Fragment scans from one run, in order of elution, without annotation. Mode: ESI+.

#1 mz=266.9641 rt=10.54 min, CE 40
mz[184.980] = 100

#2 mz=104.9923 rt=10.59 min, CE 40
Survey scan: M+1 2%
mz[64.016] = 100

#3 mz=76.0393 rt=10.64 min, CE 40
mz[53.433] = 84
mz[72.068] = 100

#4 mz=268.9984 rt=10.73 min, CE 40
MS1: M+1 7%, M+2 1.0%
mz[104.992] = 100

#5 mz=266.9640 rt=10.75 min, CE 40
mz[184.980] = 100

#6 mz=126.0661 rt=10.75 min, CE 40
mz[108.044] = 100
mz[126.067] = 14

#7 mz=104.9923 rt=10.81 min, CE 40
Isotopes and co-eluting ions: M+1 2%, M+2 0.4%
mz[53.555] = 56
mz[53.822] = 52
mz[64.016] = 100
mz[64.091] = 58
mz[89.246] = 60

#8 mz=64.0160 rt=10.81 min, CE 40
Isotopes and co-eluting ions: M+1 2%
mz[52.859] = 100
mz[55.665] = 89
mz[60.381] = 93

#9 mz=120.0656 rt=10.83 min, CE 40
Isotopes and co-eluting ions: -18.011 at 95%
mz[56.050] = 57
mz[74.060] = 100

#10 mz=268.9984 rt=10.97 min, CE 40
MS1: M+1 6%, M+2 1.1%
mz[104.992] = 100

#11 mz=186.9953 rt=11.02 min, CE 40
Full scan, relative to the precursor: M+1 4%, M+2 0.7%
mz[65.637] = 4
mz[104.992] = 100
mz[110.266] = 5
mz[115.466] = 4

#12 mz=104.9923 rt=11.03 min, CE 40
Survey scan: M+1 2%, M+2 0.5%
mz[50.231] = 60
mz[64.016] = 100
mz[67.397] = 70

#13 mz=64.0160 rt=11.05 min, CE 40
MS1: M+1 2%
mz[51.126] = 100

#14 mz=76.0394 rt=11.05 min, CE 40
mz[60.826] = 89
mz[65.926] = 87
mz[70.337] = 100

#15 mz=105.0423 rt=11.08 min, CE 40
mz[64.016] = 100
mz[89.456] = 57

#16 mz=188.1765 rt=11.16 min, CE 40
mz[59.978] = 3
mz[69.906] = 4
mz[104.992] = 91
mz[105.996] = 100

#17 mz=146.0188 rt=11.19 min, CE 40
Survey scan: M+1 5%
mz[63.429] = 8
mz[65.820] = 7
mz[70.404] = 8
mz[104.992] = 100

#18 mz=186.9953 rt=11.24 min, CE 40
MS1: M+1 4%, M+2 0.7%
mz[69.090] = 4
mz[92.054] = 4
mz[104.992] = 100
mz[120.846] = 4

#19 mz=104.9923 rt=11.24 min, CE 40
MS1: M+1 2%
mz[51.226] = 75
mz[54.442] = 83
mz[54.886] = 92
mz[55.981] = 72
mz[59.609] = 71
mz[70.628] = 95
mz[88.515] = 100
mz[89.270] = 99
mz[89.986] = 84

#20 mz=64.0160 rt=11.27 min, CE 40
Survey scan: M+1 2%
mz[50.880] = 90
mz[51.199] = 100
mz[55.564] = 88

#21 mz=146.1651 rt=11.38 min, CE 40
mz[54.524] = 6
mz[71.619] = 7
mz[72.081] = 16
mz[72.167] = 7
mz[76.135] = 7
mz[104.992] = 100
mz[117.058] = 7

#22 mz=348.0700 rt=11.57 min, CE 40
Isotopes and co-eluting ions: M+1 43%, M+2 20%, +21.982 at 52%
mz[97.028] = 9
mz[136.062] = 100

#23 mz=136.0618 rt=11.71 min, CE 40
mz[119.035] = 3
mz[136.062] = 100

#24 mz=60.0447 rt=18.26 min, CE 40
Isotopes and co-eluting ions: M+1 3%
mz[59.345] = 100

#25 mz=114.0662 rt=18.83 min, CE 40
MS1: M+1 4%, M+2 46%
mz[86.071] = 15
mz[114.066] = 100

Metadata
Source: Mus musculus
MS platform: Thermo Q Exactive Plus Orbitrap
Preparation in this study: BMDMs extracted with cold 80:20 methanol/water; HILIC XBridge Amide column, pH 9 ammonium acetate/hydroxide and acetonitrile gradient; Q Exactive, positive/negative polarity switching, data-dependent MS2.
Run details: dose: 20 ng/mL; treatment: IL-4; genotype: wild type; time: 16 hours; material: bone marrow-derived macrophages
Dataset: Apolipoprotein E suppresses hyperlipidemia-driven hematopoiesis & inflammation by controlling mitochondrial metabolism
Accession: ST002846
